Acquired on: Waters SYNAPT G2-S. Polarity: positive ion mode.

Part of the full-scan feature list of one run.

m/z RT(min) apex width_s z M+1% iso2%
210.9388 0.38 3.2e2 16 - - -
110.0715 0.63 4.3e3 24 - - -
171.1493 0.71 1.8e3 37 - - -
381.0785 0.77 3.4e3 17 - - -
156.0769 0.77 2.9e3 21 - - -
116.0709 0.77 2.4e3 17 - - -
166.0859 0.85 2.9e3 13 - - -
314.0847 0.85 1.9e3 20 - - -
204.0862 0.85 1.7e3 13 - - -
187.1083 0.85 1.4e3 20 - - -
296.0977 0.85 1.4e3 13 - - -
184.0614 0.85 1.3e3 13 - - -
129.1025 0.85 1.3e3 24 - - -
147.1127 0.85 1.2e3 33 - - -
180.1023 0.85 1.0e3 25 - - -
451.0058 1.00 5.7e3 16 - - -
299.9326 1.00 3.6e3 20 - - -
258.9801 1.00 3.4e3 16 - - -
472.9876 1.00 2.2e3 12 - - -
382.0178 1.00 2.1e3 17 - - -
278.5720 1.00 1.9e3 20 - - -
252.9719 1.00 1.6e3 12 - - -
397.0340 1.00 1.3e3 20 - - -
305.9669 1.00 1.2e3 17 - - -
226.9629 1.00 1.1e3 17 - - -
147.0028 1.00 1.0e3 17 - - -
215.9709 1.00 8.4e2 45 - - -
187.0936 1.00 4.2e2 28 - - -
200.0550 1.00 4.0e2 20 - - -
161.9799 1.00 3.3e2 40 - - -
347.9765 1.05 5.8e3 12 - - -
438.9782 1.05 5.2e3 12 - - -
204.1352 1.05 5.0e3 20 - - -
291.9873 1.05 4.9e3 17 - - -
173.9611 1.05 4.1e3 20 - - -
481.9347 1.05 3.2e3 17 - - -
391.9855 1.05 2.9e3 12 - - -
308.0896 1.05 2.9e3 17 - - -
230.9812 1.05 2.9e3 12 - - -
189.0051 1.05 2.7e3 12 - - -
355.0726 1.05 2.5e3 25 - - -
199.9607 1.05 2.4e3 20 - - -
328.9572 1.05 2.4e3 17 - - -
145.9660 1.05 2.2e3 20 - - -
101.9765 1.05 2.2e3 20 - - -
242.9826 1.05 2.2e3 20 - - -
223.9377 1.05 2.1e3 17 - - -
218.5459 1.05 2.1e3 17 - - -
128.9861 1.05 1.8e3 17 - - -
155.9503 1.05 1.7e3 20 - - -
110.9759 1.05 1.6e3 33 - - -
144.0075 1.05 1.5e3 12 - - -
241.5479 1.05 1.5e3 20 - - -
361.0050 1.05 1.4e3 12 - - -
387.9468 1.05 1.4e3 15 - - -
219.9665 1.05 1.3e3 20 - - -
186.9915 1.05 1.3e3 20 - - -
247.0557 1.05 1.3e3 17 - - -
231.0432 1.05 1.2e3 12 - - -
446.8931 1.05 1.2e3 12 - - -
227.0581 1.05 1.2e3 17 - - -
298.5701 1.05 1.1e3 12 - - -
270.0584 1.05 1.1e3 20 - - -
135.0028 1.05 9.7e2 12 - - -
140.9865 1.05 9.2e2 15 - - -
287.9802 1.05 8.8e2 15 - - -
158.9949 1.05 8.7e2 12 - - -
208.9816 1.05 8.7e2 20 - - -
353.1104 1.05 8.0e2 15 - - -
100.9913 1.05 7.9e2 12 - - -
398.8498 1.05 7.7e2 12 - - -
227.9353 1.05 7.5e2 20 - - -
111.0082 1.05 6.9e2 24 - - -
179.9491 1.05 6.8e2 25 - - -
409.0830 1.05 6.7e2 25 - - -
253.9266 1.05 6.4e2 20 - - -
131.9507 1.11 1.7e3 28 - - -
240.0956 1.11 1.4e3 15 - - -
180.0640 1.11 1.3e3 29 - - -
124.9914 1.11 1.2e3 15 - - -
323.9229 1.11 7.3e2 20 - - -
384.8935 1.11 6.5e2 17 - - -
364.0623 1.11 6.2e2 20 - - -
181.0076 1.11 5.7e2 42 - - -
155.9731 1.11 4.1e2 37 - - -
335.1700 1.19 3.9e3 17 3 46 -
199.0212 1.19 1.5e3 25 - - -
212.0532 1.19 1.1e3 32 - - -
271.1404 1.19 6.3e2 25 - - -
204.0460 1.19 5.9e2 13 - - -
152.9040 1.19 4.3e2 25 - - -
136.9313 1.25 3.6e3 52 - - -
193.9300 1.25 2.0e3 45 - - -
153.9116 1.25 1.3e3 41 - - -
197.9011 1.25 1.2e3 32 - - -
132.1023 1.25 1.2e3 17 - - -
194.9369 1.25 8.4e2 37 - - -
458.0888 1.25 5.9e2 17 - - -
174.1257 1.25 5.1e2 21 - - -
224.9492 1.25 4.1e2 32 - - -
